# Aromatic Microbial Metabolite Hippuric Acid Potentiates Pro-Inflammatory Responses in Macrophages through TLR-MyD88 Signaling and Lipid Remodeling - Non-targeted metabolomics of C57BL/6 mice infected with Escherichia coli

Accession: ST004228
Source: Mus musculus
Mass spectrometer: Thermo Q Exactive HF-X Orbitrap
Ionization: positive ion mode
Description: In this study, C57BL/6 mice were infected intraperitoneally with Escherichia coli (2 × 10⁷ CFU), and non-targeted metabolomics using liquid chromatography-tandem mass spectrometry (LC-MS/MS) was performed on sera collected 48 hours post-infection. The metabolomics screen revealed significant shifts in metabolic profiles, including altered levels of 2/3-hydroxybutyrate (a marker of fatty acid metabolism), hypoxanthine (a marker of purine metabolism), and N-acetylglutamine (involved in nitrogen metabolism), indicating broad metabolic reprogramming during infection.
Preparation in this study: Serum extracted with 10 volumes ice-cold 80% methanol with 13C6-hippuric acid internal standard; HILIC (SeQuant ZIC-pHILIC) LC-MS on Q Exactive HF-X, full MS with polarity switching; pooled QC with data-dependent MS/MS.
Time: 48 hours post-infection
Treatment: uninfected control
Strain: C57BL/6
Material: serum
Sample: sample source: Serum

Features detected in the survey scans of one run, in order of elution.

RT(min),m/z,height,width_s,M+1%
15.53,176.9676,3.3e5,22,-
15.53,214.9275,3.0e5,95,-
15.55,212.0990,1.1e6,9,-
15.55,253.9650,3.1e5,92,-
15.57,144.9825,2.0e6,3,-
15.57,394.8919,7.5e5,114,-
15.57,212.0902,6.1e5,15,-
15.57,176.9674,4.2e5,25,-
15.59,91.0545,1.4e6,44,-
15.61,59.0607,3.1e6,7,-
15.63,118.0866,6.1e6,46,-
15.63,88.0760,5.7e6,8,-
15.63,172.1337,2.3e6,9,-
15.63,144.9826,2.2e6,9,-
15.65,149.0237,6.4e6,17,-
15.65,212.0909,6.2e5,10,-
15.65,574.8277,3.5e5,31,-
15.67,374.9177,3.0e6,25,2
15.67,550.8820,9.8e5,92,-
15.68,212.1027,4.6e5,8,-
15.68,276.9310,3.5e5,15,-
15.70,396.8998,2.6e6,7,-
15.70,572.8639,8.7e5,7,-
15.72,418.8816,1.7e6,8,-
15.72,594.8461,6.3e5,6,-
15.72,616.8279,4.7e5,6,-
15.74,64.0161,3.7e6,5,-
15.74,59.0607,2.5e6,7,-
15.74,440.8637,1.4e6,7,-
15.74,638.8102,3.7e5,6,-
15.76,462.8456,1.2e6,7,-
15.76,546.8283,3.8e5,6,-
15.78,168.9465,2.9e6,5,-
15.78,144.9825,2.1e6,7,-
15.78,175.1194,1.6e6,15,-
15.78,484.8277,4.8e5,7,-
15.80,62.9820,3.9e6,5,-
15.80,105.0426,1.7e6,5,-
15.85,261.1214,3.1e5,40,-
15.89,144.9825,2.1e6,49,-
15.89,261.9621,4.8e5,24,-
15.89,216.0669,4.5e5,14,-
15.89,256.0593,3.7e5,18,-
15.91,242.9175,6.7e6,32,-
15.91,234.0775,4.3e6,43,-
15.91,128.9418,9.6e5,7,-
15.93,264.8994,4.9e6,30,-
15.93,59.0607,2.1e6,28,-
15.93,166.9753,3.6e5,27,-
15.95,348.8818,8.4e5,27,-
15.95,494.8648,5.4e5,26,-
15.97,212.0332,1.2e6,23,-
15.97,65.0194,1.1e6,7,-
15.97,326.8997,4.9e5,15,-
15.99,128.9448,8.4e5,8,-
15.99,215.1647,3.1e5,119,-
16.00,168.9428,9.2e5,4,-
16.00,128.9462,8.4e5,21,-
16.00,234.9104,7.2e5,8,-
16.00,274.9004,7.0e5,17,-
16.00,578.8473,4.6e5,22,-
16.02,128.9499,2.9e6,10,-
16.02,128.9659,2.3e6,7,-
16.02,413.8609,1.8e6,15,-
16.02,297.9219,1.2e6,19,-
16.02,235.0807,4.2e5,40,-
16.02,454.8463,3.9e5,23,-
16.02,128.9361,3.7e5,16,-
16.04,464.8836,6.6e6,17,-
16.04,537.8749,1.4e6,13,-
16.04,128.9609,1.0e6,10,-
16.04,230.9468,1.0e6,17,-
16.04,128.9476,1.0e6,16,-
16.04,448.8512,9.4e5,17,-
16.04,477.8473,8.5e5,12,-
16.04,410.8822,7.2e5,29,-
16.04,129.3807,6.2e5,19,-
16.04,234.8886,4.9e5,18,-
16.04,594.8023,4.8e5,7,-
16.04,709.7855,3.9e5,9,-
16.04,728.3235,3.9e5,10,-
16.04,426.8691,3.9e5,15,-
16.04,234.9464,3.7e5,21,-
16.04,436.3575,3.3e5,13,-
16.04,79.7238,3.2e5,17,-
16.04,74.2290,3.1e5,17,-
16.06,548.8660,7.4e6,16,-
16.06,570.8479,5.5e6,16,9
16.06,654.8303,3.8e6,16,16
16.06,286.8813,3.1e6,27,-
16.06,676.8123,2.8e6,16,11
16.06,157.0839,2.7e6,20,-
16.06,694.8488,2.5e6,16,-
16.06,342.8867,1.6e6,16,-
16.06,234.9249,1.4e6,16,-
16.06,497.8565,1.3e6,15,-
16.06,382.8795,1.2e6,15,-
16.06,104.0085,1.1e6,21,-
16.06,274.9192,1.1e6,15,-
16.06,274.9037,1.1e6,11,-
16.06,550.8388,9.7e5,13,-
16.06,359.9223,9.4e5,15,-
16.06,275.9401,9.0e5,18,-
16.06,217.1050,7.1e5,27,-
16.06,85.2201,7.0e5,17,-
16.06,398.8857,6.6e5,16,-
16.06,622.3589,6.6e5,15,-
16.06,572.8076,6.0e5,11,-
16.06,580.3680,5.4e5,13,59
16.06,633.3497,5.1e5,17,-
16.06,360.9232,4.8e5,17,-
16.06,234.9068,4.4e5,13,-
16.06,568.8753,4.3e5,12,-
16.06,717.3324,4.1e5,13,-
16.06,234.9481,4.1e5,15,-
16.06,274.9479,4.1e5,17,-
16.06,613.3404,4.1e5,10,-
16.06,687.8034,3.9e5,16,-
16.06,234.8905,3.3e5,17,-
16.06,54.0927,3.2e5,16,-
16.06,68.7335,3.1e5,19,-
16.06,111.7113,3.0e5,18,-
16.08,442.9015,5.4e6,16,-
16.08,614.8118,3.5e6,15,12
16.08,358.8931,2.8e6,17,-
16.08,314.9032,2.5e6,18,-
16.08,466.8432,2.4e6,13,-
16.08,705.8397,1.9e6,15,-
16.08,612.8391,1.8e6,12,-
16.08,685.8305,1.7e6,15,-
16.08,727.8214,1.5e6,12,-
16.08,173.0788,1.3e6,29,-
16.08,747.8306,1.2e6,10,-
16.08,720.7762,1.2e6,15,-
16.08,68.7271,1.2e6,18,-
16.08,603.8206,1.1e6,11,-
16.08,475.8745,7.5e5,15,-
16.08,129.3805,7.1e5,8,-
16.08,495.8838,6.5e5,7,-
16.08,128.5290,6.4e5,20,-
16.08,572.8209,5.5e5,9,-
16.08,509.8502,5.2e5,12,-
16.08,216.0670,4.8e5,6,-
16.08,624.3316,4.3e5,6,-
16.08,472.8286,3.6e5,12,-
16.10,716.8308,4.3e6,13,14
16.10,435.8559,3.6e6,11,-
16.10,621.8574,3.3e6,13,-
16.10,393.8647,3.2e6,15,-
16.10,663.8485,2.9e6,12,15
16.10,590.8570,2.6e6,13,15
16.10,326.8738,2.3e6,26,-
16.10,643.8392,2.1e6,15,-
16.10,58.7286,1.6e6,18,-
16.10,581.8390,1.6e6,12,-
16.10,539.8477,1.5e6,12,-
16.10,392.8456,1.5e6,25,-
16.10,541.8204,1.4e6,16,-
16.10,519.8386,1.3e6,15,-
16.10,561.8299,1.0e6,13,-
16.10,605.7933,9.6e5,13,-
16.10,583.8114,6.9e5,15,-
16.10,706.3417,5.9e5,12,-
16.10,95.2173,5.6e5,15,-
16.10,335.1258,5.3e5,25,-
16.10,519.8258,4.5e5,17,-
16.10,675.3411,4.5e5,15,85
16.10,419.8463,4.3e5,11,-
16.10,582.7930,4.2e5,18,-
16.10,301.1414,3.9e5,27,-
16.10,54.0923,3.8e5,16,-
16.10,62.9860,3.4e5,15,-
16.10,61.4224,3.3e5,12,-
16.10,179.0658,3.3e5,20,-
16.12,632.8484,6.2e6,16,13
16.12,530.8295,5.7e6,16,9
16.12,592.8040,5.4e6,15,8
16.12,636.7938,4.3e6,13,7
16.12,592.8299,3.7e6,16,12
16.12,674.8395,3.2e6,13,-
16.12,579.8661,2.6e6,13,12
16.12,413.8737,1.8e6,11,-
16.12,517.8656,1.8e6,11,-
16.12,623.8300,1.5e6,12,-
16.12,466.8560,1.5e6,13,-
16.12,360.8786,1.5e6,12,-
16.12,559.8569,1.4e6,16,-
16.12,58.7291,1.4e6,19,-
16.12,68.7265,1.4e6,18,-
16.12,506.8750,1.2e6,10,-
16.12,698.7687,1.1e6,11,-
16.12,85.2192,8.8e5,16,-
16.12,549.8691,8.6e5,9,-
16.12,634.8211,7.1e5,15,-
16.12,444.8741,6.8e5,15,-
16.12,718.8032,6.4e5,13,-
16.12,298.9228,6.0e5,15,-
16.12,625.7894,5.3e5,12,-
16.12,684.8112,3.5e5,13,-
16.12,74.2284,3.4e5,19,-
